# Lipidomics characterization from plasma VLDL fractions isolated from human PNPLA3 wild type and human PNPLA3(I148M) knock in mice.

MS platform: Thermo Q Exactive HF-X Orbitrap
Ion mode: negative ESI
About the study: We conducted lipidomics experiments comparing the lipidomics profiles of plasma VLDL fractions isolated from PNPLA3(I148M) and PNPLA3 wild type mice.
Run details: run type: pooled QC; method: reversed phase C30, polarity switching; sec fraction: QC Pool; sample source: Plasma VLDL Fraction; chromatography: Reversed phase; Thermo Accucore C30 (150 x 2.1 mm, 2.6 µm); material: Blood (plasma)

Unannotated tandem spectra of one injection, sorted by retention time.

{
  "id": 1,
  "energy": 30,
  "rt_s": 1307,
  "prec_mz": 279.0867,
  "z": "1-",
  "mzs": [128.009,243.109,215.114],
  "intensities": [100.0,7.5,7.1]
}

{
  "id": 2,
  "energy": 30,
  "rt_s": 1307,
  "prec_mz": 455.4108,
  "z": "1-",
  "mzs": [455.410,59.013,75.008,439.362,272.921,203.991,184.239,142.871,55.989,64.054],
  "intensities": [100.0,11.3,9.7,7.0,6.0,6.0,5.9,5.8,5.7,5.2]
}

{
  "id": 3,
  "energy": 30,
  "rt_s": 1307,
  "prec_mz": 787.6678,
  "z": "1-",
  "mzs": [526.628,691.602,623.125,481.119,211.885,213.243,113.988,312.268,209.881,379.932,255.991,130.839,78.081],
  "intensities": [100.0,99.8,94.1,91.5,89.0,88.8,86.7,84.3,84.2,82.6,81.1,77.7,76.5]
}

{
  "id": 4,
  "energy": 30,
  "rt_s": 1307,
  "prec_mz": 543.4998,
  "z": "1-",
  "mzs": [213.973,91.021,213.985,210.040,360.756,384.699,339.064,360.282,355.793,141.847,522.984,228.907,307.069,307.147,205.933,75.955,60.952],
  "intensities": [100.0,32.9,32.1,27.8,26.4,26.2,24.8,24.5,24.0,23.0,22.4,21.8,20.7,20.4,20.3,20.1,19.9]
}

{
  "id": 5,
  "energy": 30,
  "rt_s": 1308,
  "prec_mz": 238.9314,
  "mzs": [223.028,102.956,195.139,91.021,154.063],
  "intensities": [100.0,68.2,11.7,4.5,4.3]
}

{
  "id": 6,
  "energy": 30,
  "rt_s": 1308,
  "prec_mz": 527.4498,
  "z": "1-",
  "mzs": [93.017,91.021,435.421,507.459,93.000,440.119,74.990,61.996,380.922,378.334,218.007,277.783,221.213,122.102,304.889],
  "intensities": [100.0,71.1,63.9,24.0,14.5,9.7,9.0,8.8,8.8,8.6,8.6,8.3,8.0,7.7,7.6]
}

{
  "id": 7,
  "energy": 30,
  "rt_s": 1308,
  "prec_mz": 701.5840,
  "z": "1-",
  "mzs": [476.803,173.047,275.253,192.091,265.708],
  "intensities": [100.0,99.7,89.8,84.8,78.4]
}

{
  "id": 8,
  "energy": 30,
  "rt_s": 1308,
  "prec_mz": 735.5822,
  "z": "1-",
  "mzs": [211.953,91.021,59.013,319.007,83.952,460.309,148.114,596.576,431.396],
  "intensities": [100.0,16.8,15.9,11.5,11.5,11.3,11.1,10.8,9.9]
}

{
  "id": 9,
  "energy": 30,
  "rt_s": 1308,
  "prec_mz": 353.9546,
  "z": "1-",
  "mzs": [217.979,106.985],
  "intensities": [100.0,13.7]
}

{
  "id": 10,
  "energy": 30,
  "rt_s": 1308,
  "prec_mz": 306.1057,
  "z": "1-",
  "mzs": [61.987,102.956,128.009,193.101,105.846,162.164,67.978],
  "intensities": [100.0,24.0,5.0,4.7,4.4,4.4,4.1]
}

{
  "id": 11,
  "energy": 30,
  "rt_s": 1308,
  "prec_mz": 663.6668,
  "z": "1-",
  "mzs": [210.267,663.665,59.013,633.655,210.254,91.021,358.863,511.088,286.807,175.173,149.172,479.571,96.905,159.848,62.044,235.868,232.177,263.100],
  "intensities": [100.0,34.3,26.8,17.3,14.9,8.2,7.1,7.0,6.7,6.7,6.6,6.6,6.5,6.5,6.1,6.1,6.0,6.0]
}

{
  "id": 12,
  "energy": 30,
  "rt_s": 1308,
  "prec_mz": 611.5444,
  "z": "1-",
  "mzs": [210.250,91.021,93.017,519.516,210.269,210.230,501.506,214.883,343.165,203.971,132.171,151.860,66.955,92.883],
  "intensities": [100.0,74.7,63.1,38.8,36.2,28.3,19.7,19.6,18.3,17.2,17.1,17.1,16.6,16.5]
}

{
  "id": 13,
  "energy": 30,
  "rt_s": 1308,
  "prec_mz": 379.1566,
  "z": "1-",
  "mzs": [311.169,174.955,213.968],
  "intensities": [100.0,38.1,13.3]
}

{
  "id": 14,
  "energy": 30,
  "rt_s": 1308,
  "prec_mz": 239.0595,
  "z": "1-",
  "mzs": [223.028,102.956,195.138,112.985],
  "intensities": [100.0,52.0,8.8,6.8]
}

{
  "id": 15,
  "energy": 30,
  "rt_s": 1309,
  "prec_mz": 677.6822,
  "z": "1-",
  "mzs": [59.013,677.682,647.673,91.021,331.126,224.853,414.867,330.929,62.916,312.194,651.041,60.043,586.269,59.061,88.921,236.298],
  "intensities": [100.0,52.1,19.0,18.3,15.2,15.2,14.5,13.5,13.3,13.2,13.0,12.9,12.7,11.7,11.6,10.2]
}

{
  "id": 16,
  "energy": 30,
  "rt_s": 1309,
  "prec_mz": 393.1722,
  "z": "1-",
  "mzs": [325.184,223.199,378.933],
  "intensities": [100.0,4.8,4.2]
}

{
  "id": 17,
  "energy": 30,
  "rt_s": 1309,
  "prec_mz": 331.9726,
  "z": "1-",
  "mzs": [128.009,217.979,195.997,106.985,112.985,162.201],
  "intensities": [100.0,34.8,9.4,8.4,5.9,4.1]
}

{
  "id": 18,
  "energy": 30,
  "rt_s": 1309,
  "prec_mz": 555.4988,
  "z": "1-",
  "mzs": [555.499,91.021,93.017,463.452,535.493,539.480,93.000,431.676,102.118,111.897,62.076,135.909,62.967],
  "intensities": [100.0,49.6,43.5,39.0,14.6,11.5,8.8,7.0,6.3,6.1,5.7,5.3,5.1]
}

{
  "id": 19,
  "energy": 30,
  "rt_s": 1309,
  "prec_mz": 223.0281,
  "mzs": [223.028,155.001,139.006,162.892,118.143,152.995,93.012,161.114],
  "intensities": [100.0,7.4,6.9,5.3,3.5,3.0,2.8,2.5]
}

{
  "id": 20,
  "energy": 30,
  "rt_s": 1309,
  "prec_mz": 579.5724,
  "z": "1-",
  "mzs": [579.575,59.013,549.560,91.021,332.315,345.024,511.477,344.410,296.882,409.305,91.906,113.987,251.061,184.910,230.890,135.128],
  "intensities": [100.0,64.7,30.2,15.8,14.3,12.5,12.3,12.0,11.6,11.2,11.1,11.1,11.0,10.8,10.8,10.2]
}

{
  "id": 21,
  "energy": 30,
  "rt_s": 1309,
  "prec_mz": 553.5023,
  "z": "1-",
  "mzs": [91.021,537.470,553.510,59.013,512.951,136.086,296.991,131.985,113.093],
  "intensities": [100.0,84.1,38.6,12.1,11.0,9.9,9.9,9.5,9.0]
}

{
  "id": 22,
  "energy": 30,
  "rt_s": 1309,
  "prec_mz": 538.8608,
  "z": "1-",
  "mzs": [59.013,91.021,508.518,523.453,522.886,267.953,156.099,289.896,61.897],
  "intensities": [100.0,52.2,34.1,23.5,20.0,18.9,18.6,17.1,15.3]
}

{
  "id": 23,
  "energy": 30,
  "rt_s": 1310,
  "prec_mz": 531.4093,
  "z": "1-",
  "mzs": [210.536,214.577,214.567,210.554,302.597,210.516,373.607,237.612,193.433,136.250,216.222,56.192,94.409,155.502,159.227,137.828,65.828,155.525],
  "intensities": [100.0,56.2,43.4,33.5,32.5,27.6,22.2,21.6,21.3,20.9,19.6,19.4,18.7,18.6,18.6,18.4,18.2,17.5]
}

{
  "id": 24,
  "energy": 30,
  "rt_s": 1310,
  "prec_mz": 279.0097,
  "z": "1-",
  "mzs": [128.009,215.114,243.110],
  "intensities": [100.0,10.7,7.2]
}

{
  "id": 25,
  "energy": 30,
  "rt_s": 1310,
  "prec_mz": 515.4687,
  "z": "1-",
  "mzs": [210.241,423.412,321.143,311.169,176.932,296.855,412.289],
  "intensities": [100.0,7.4,7.2,6.2,6.1,6.0,5.7]
}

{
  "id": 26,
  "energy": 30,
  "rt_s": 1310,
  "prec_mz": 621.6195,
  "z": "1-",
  "mzs": [210.814,59.013,621.621,91.021,591.607,210.802,349.225,398.725,289.867,261.981,109.018,78.096,104.139],
  "intensities": [100.0,78.5,52.8,28.3,24.5,19.2,9.4,9.3,9.0,8.8,7.9,7.7,7.5]
}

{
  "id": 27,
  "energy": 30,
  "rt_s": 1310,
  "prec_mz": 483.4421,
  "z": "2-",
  "mzs": [483.442,467.392,210.794,91.021,214.572,210.813,214.582,214.562,716.594,302.607,762.519,461.898,188.616,428.413,634.765,469.097,135.274,587.140,276.303,339.617,309.095,98.790,210.761,254.782,219.701,113.947,102.079,139.670,101.008,79.785,96.214,210.774,70.285,99.175,202.328,161.339],
  "intensities": [100.0,14.5,14.0,11.9,11.2,6.5,5.4,4.8,4.4,3.9,3.8,3.8,3.8,3.6,3.6,3.5,3.5,3.4,3.3,3.3,3.3,3.2,3.2,3.1,3.1,3.0,3.0,3.0,2.9,2.9,2.8,2.8,2.8,2.8,2.7,2.7]
}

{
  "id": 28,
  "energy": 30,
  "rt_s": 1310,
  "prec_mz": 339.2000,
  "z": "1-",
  "mzs": [339.200,128.009,144.185,112.994,112.998],
  "intensities": [100.0,3.6,1.7,1.4,1.4]
}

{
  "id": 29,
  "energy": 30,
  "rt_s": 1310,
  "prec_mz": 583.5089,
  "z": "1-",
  "mzs": [210.918,93.017,91.021,491.483,563.522,508.058,567.514,345.074,93.000,456.855,542.037,200.089,165.992,179.088,87.959,205.037],
  "intensities": [100.0,55.2,43.4,36.8,10.4,10.0,9.9,9.2,8.8,8.6,8.4,8.3,8.1,8.1,7.0,7.0]
}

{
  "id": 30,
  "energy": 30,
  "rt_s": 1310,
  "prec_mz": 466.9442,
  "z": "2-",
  "mzs": [423.421,437.436,213.876,87.044,854.731,731.324,302.608,368.910,118.537,384.666,175.310,378.398,276.947,139.172,73.549,67.291,745.934],
  "intensities": [100.0,72.5,42.8,24.6,10.2,10.0,9.5,9.5,8.9,8.3,8.3,8.2,8.1,7.9,7.7,7.6,7.6]
}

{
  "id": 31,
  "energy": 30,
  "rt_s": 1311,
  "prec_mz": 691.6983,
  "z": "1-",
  "mzs": [59.013,691.697,661.683,150.170,294.941,634.698,52.941,65.033,169.866,459.374,407.008,185.128,165.139,82.888,137.128,200.031,55.938],
  "intensities": [100.0,54.3,25.0,15.2,15.0,13.1,12.9,12.8,12.8,12.4,12.4,12.0,11.8,11.7,11.5,11.4,11.0]
}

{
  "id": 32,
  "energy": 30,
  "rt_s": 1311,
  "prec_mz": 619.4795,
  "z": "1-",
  "mzs": [388.392,150.988,383.189,179.816,125.895,244.823,450.328,445.752],
  "intensities": [100.0,98.2,97.5,96.2,91.7,91.3,90.1,85.5]
}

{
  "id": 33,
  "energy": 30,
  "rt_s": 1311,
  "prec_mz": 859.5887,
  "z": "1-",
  "mzs": [115.920,100.933,158.975,716.098,533.351,257.713,383.964,465.938,439.061,462.976,283.731,423.787,116.928,71.886,61.945],
  "intensities": [100.0,77.4,75.2,12.5,11.5,11.2,11.0,10.9,10.6,10.3,10.3,9.5,9.0,8.7,8.4]
}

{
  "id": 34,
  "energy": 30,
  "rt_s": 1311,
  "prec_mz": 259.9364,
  "mzs": [259.936,61.987,71.882,206.213],
  "intensities": [100.0,3.8,3.6,3.5]
}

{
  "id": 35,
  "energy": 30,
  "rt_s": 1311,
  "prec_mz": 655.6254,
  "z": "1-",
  "mzs": [458.021,154.987,508.224,554.367,309.336,501.103,375.213,291.680,79.067,233.857,428.786,180.226,59.089],
  "intensities": [100.0,93.0,93.0,90.9,89.7,85.1,83.8,82.0,81.9,81.5,80.0,76.2,72.9]
}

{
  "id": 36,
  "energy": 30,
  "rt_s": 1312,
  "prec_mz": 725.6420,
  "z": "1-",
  "mzs": [700.363,188.844,303.779,433.316,509.689,162.205,278.888,329.284],
  "intensities": [100.0,59.9,57.0,55.3,50.3,50.1,49.9,48.0]
}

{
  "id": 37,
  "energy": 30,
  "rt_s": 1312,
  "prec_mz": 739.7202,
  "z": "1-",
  "mzs": [683.270,630.500,266.806,61.979,128.153],
  "intensities": [100.0,99.5,98.3,95.4,91.9]
}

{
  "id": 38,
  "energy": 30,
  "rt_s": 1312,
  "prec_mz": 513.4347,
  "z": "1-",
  "mzs": [91.021,421.405,93.017,291.012,162.210,301.028,414.077,201.988,162.202,90.870,457.854,65.057,217.880,241.084,157.203],
  "intensities": [100.0,63.2,28.9,13.7,13.1,13.0,12.4,11.9,11.8,11.6,11.4,11.0,10.9,10.8,10.0]
}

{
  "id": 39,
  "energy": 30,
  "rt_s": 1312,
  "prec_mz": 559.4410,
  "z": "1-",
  "mzs": [547.700,277.335,181.006,509.498,131.052,226.271,369.284,54.037],
  "intensities": [100.0,91.4,87.3,86.6,82.1,82.1,75.3,72.1]
}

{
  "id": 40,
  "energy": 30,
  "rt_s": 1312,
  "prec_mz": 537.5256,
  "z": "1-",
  "mzs": [59.013,537.525,210.907,507.515,210.893,91.021,210.916,469.427,463.414,483.423,144.088,531.854,489.462,510.315,265.910,343.120,60.081,111.915],
  "intensities": [100.0,80.7,63.4,29.4,28.7,14.4,12.8,8.9,8.7,8.1,7.6,7.5,7.5,7.4,7.4,7.2,7.1,6.5]
}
